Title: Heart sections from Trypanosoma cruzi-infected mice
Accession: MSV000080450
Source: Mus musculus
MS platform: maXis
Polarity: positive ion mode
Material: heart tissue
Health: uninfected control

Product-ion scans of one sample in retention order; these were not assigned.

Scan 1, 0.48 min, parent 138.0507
79.0250 ... 47
82.0422 ... 272
92.0268 ... 54
94.0428 ... 413
110.0372 ... 999
112.0550 ... 61
119.0377 ... 795
120.0207 ... 35
120.0405 ... 77
138.0505 ... 265

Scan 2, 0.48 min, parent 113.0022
95.0163 ... 140
96.0101 ... 48
96.0807 ... 101
113.0036 ... 999

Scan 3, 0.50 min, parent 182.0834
91.0572 ... 999
95.0514 ... 375
103.0542 ... 102
107.0535 ... 192
110.0673 ... 105
119.0500 ... 394
123.0449 ... 397
123.0782 ... 105
136.0799 ... 406
141.9649 ... 96

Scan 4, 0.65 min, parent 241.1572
80.0584 ... 107
84.0848 ... 237
87.0458 ... 101
120.0837 ... 180
138.9921 ... 107
157.0673 ... 223
178.0909 ... 110
196.1122 ... 119
213.1214 ... 104
241.1578 ... 999

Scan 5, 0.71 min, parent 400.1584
81.0740 ... 50
90.0580 ... 324
132.0782 ... 351
133.0818 ... 113
137.0486 ... 999
138.0509 ... 80
193.0063 ... 98
208.9776 ... 47
214.9682 ... 53
221.0015 ... 101

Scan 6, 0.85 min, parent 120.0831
77.0401 ... 95
78.9885 ... 70
80.0530 ... 103
91.0565 ... 214
92.0526 ... 66
95.0442 ... 84
103.0566 ... 695
105.0469 ... 290
120.0827 ... 999

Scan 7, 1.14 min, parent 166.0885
84.9620 ... 497
95.0490 ... 57
102.9732 ... 108
103.0571 ... 399
120.0833 ... 999
121.0660 ... 76
121.0872 ... 102
123.0733 ... 58
124.0865 ... 58
131.0518 ... 67

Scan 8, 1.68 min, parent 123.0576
78.0362 ... 39
80.0521 ... 545
95.0630 ... 13
96.0481 ... 163
99.0113 ... 14
106.0302 ... 53
107.0359 ... 19
123.0570 ... 999

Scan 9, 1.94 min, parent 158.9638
95.0495 ... 93
95.9793 ... 90
105.0456 ... 117
106.9613 ... 105
107.9532 ... 84
117.9344 ... 69
121.0356 ... 99
125.0036 ... 111
130.0686 ... 999
143.0025 ... 189

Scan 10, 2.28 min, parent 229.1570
82.0681 ... 180
97.0291 ... 262
106.0690 ... 184
120.0844 ... 176
125.9624 ... 188
128.9544 ... 401
142.0871 ... 999
150.1039 ... 282
196.1114 ... 373
229.1592 ... 929

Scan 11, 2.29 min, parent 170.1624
79.0452 ... 165
82.0716 ... 172
83.0544 ... 236
84.0828 ... 999
107.9542 ... 129
110.0625 ... 125
122.0272 ... 136
141.1585 ... 154
148.0064 ... 136
164.0291 ... 125

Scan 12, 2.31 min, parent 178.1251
91.0576 ... 999
103.0539 ... 79
105.0490 ... 117
119.0544 ... 136
133.0710 ... 153
137.0793 ... 86
150.9734 ... 86
159.0663 ... 167
172.9855 ... 76
178.1219 ... 294

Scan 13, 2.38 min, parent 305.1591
79.0582 ... 57
84.0832 ... 102
85.0304 ... 172
105.0726 ... 66
114.0570 ... 77
132.0467 ... 92
135.0355 ... 62
155.0607 ... 79
157.0814 ... 57
305.1592 ... 999

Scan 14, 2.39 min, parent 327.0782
81.0475 ... 80
106.0565 ... 125
108.0717 ... 258
134.0502 ... 999
135.0509 ... 85
175.0771 ... 238
200.0713 ... 60
247.1218 ... 673
248.1225 ... 99
327.0796 ... 77

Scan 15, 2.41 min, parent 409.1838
76.0248 ... 179
84.0468 ... 310
84.0831 ... 207
86.0984 ... 999
98.9861 ... 187
104.1088 ... 387
125.0016 ... 509
184.0764 ... 806
407.1917 ... 417
409.1790 ... 286

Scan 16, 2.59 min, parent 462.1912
81.0720 ... 243
84.0470 ... 999
85.0418 ... 430
92.0194 ... 213
95.0881 ... 208
104.1096 ... 230
130.0519 ... 360
177.0350 ... 889
184.0744 ... 634
462.1919 ... 383

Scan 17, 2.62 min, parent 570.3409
86.0987 ... 391
104.1088 ... 345
125.0016 ... 395
184.0761 ... 999
185.0781 ... 46
412.2134 ... 40
452.2400 ... 46
534.3154 ... 38
552.3325 ... 66
570.3356 ... 95

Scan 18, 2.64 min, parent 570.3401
79.0566 ... 54
86.0990 ... 603
98.9852 ... 97
104.1083 ... 308
125.0018 ... 317
166.0654 ... 34
184.0751 ... 999
185.0821 ... 47
568.3229 ... 113
570.3387 ... 60

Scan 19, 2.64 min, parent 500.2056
76.0249 ... 621
84.0465 ... 999
93.0727 ... 426
105.0737 ... 564
119.0872 ... 413
130.0514 ... 537
133.1040 ... 639
177.0333 ... 617
185.0374 ... 541
500.2018 ... 577

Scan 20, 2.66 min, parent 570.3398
86.0989 ... 501
98.9863 ... 65
104.1091 ... 254
125.0015 ... 249
126.0074 ... 49
166.0634 ... 47
184.0749 ... 999
185.0771 ... 72
568.3259 ... 130
570.3466 ... 39

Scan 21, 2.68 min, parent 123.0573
80.0507 ... 441
81.6638 ... 43
96.0480 ... 51
123.0593 ... 999

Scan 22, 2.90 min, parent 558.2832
79.0561 ... 242
86.0994 ... 715
91.0558 ... 225
104.1103 ... 555
125.0031 ... 299
129.0734 ... 242
131.0876 ... 204
155.0878 ... 208
184.0751 ... 999
185.0796 ... 219

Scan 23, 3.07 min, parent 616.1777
193.1212 ... 65
483.1305 ... 135
484.1313 ... 71
496.1554 ... 82
497.1436 ... 361
498.1515 ... 999
499.1553 ... 313
557.1668 ... 724
558.1700 ... 260
616.1790 ... 716

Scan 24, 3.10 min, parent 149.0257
81.0707 ... 47
82.0688 ... 24
93.0364 ... 44
105.0475 ... 14
111.0460 ... 163
113.9649 ... 18
121.0348 ... 681
122.0334 ... 22
149.0259 ... 999

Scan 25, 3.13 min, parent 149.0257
79.0573 ... 35
81.0757 ... 45
91.0572 ... 32
93.0358 ... 83
94.0449 ... 27
100.0390 ... 33
111.0460 ... 165
121.0340 ... 648
122.0343 ... 35
149.0256 ... 999

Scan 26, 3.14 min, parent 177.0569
91.0582 ... 40
111.0469 ... 26
121.0339 ... 296
122.0438 ... 36
149.0256 ... 999
150.0301 ... 104
167.0374 ... 24

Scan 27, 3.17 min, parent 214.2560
75.0292 ... 153
77.0473 ... 145
79.0229 ... 317
97.1157 ... 110
105.0489 ... 125
131.0350 ... 145
135.0495 ... 137
150.0230 ... 98
155.1254 ... 251
214.2571 ... 999

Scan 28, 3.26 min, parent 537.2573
80.0511 ... 94
86.0994 ... 176
104.1091 ... 84
107.0886 ... 164
119.0871 ... 466
120.0920 ... 81
123.0572 ... 999
125.0016 ... 120
135.0829 ... 168
184.0739 ... 303

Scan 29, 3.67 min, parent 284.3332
83.0490 ... 266
104.9407 ... 212
132.0823 ... 123
159.1149 ... 81
185.0973 ... 120
202.9943 ... 108
210.9854 ... 120
230.0824 ... 127
273.0196 ... 93
284.3345 ... 999

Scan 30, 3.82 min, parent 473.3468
85.0684 ... 57
95.0639 ... 42
107.0911 ... 40
135.0867 ... 42
152.0731 ... 36
156.9941 ... 37
178.1158 ... 33
305.1613 ... 41
471.2755 ... 33
473.3477 ... 999

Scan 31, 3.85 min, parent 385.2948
81.0702 ... 133
86.0606 ... 105
100.0793 ... 109
114.8969 ... 133
119.0872 ... 146
132.0777 ... 126
157.0957 ... 122
169.0907 ... 129
203.9930 ... 109
385.2929 ... 999

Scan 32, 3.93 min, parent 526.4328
86.0989 ... 527
89.0619 ... 91
98.9862 ... 138
104.1093 ... 306
125.0023 ... 537
133.0893 ... 69
184.0760 ... 999
327.2034 ... 103
341.3081 ... 169
524.3740 ... 176

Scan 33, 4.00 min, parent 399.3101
79.0562 ... 100
81.0548 ... 80
123.0833 ... 210
147.1000 ... 68
206.8969 ... 73
239.9641 ... 94
261.2166 ... 96
356.2580 ... 66
396.8211 ... 68
399.3073 ... 999

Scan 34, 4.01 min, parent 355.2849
93.0725 ... 146
105.0686 ... 135
107.0526 ... 139
135.1215 ... 121
172.0948 ... 146
184.0753 ... 132
189.0092 ... 128
199.0563 ... 135
235.1353 ... 135
355.2845 ... 999

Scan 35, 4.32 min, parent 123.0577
78.0383 ... 108
80.0514 ... 464
80.9349 ... 21
81.0555 ... 34
95.9604 ... 22
96.0453 ... 91
105.0471 ... 39
106.0314 ... 19
107.0369 ... 29
123.0576 ... 999

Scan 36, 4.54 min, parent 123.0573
78.0382 ... 122
80.0519 ... 643
83.0621 ... 14
84.0437 ... 16
96.0444 ... 188
98.9475 ... 31
105.0486 ... 15
106.0346 ... 53
108.9123 ... 32
123.0571 ... 999

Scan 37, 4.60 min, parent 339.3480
81.0717 ... 999
83.0896 ... 548
93.0706 ... 557
107.0874 ... 389
128.1105 ... 442
135.1201 ... 813
181.0189 ... 407
266.8321 ... 398
298.3147 ... 893
303.3078 ... 477

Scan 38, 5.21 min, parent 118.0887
76.9377 ... 55
82.0721 ... 161
104.9348 ... 171
118.0888 ... 999

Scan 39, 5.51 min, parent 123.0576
78.0349 ... 25
80.0520 ... 540
81.0545 ... 12
96.0483 ... 118
106.0306 ... 13
107.0756 ... 19
121.0383 ... 17
123.0577 ... 999

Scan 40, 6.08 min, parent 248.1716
83.0636 ... 155
85.0651 ... 40
107.0677 ... 80
119.9566 ... 41
123.0563 ... 39
124.0902 ... 999
125.0894 ... 56
148.0877 ... 121
149.0960 ... 52
179.0949 ... 38

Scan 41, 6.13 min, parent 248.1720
80.0540 ... 113
83.0637 ... 82
107.0642 ... 137
107.0906 ... 55
124.0894 ... 999
125.0860 ... 55
148.0881 ... 270
165.1137 ... 301
189.1183 ... 60
206.1462 ... 104

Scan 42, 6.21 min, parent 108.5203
80.9328 ... 74
93.0131 ... 164
97.0119 ... 999
98.0129 ... 78
102.9584 ... 96
106.0176 ... 438
107.0161 ... 78

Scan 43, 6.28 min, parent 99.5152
74.9408 ... 999
86.5018 ... 616
86.5416 ... 139
87.5284 ... 209
88.0070 ... 987
97.0124 ... 825
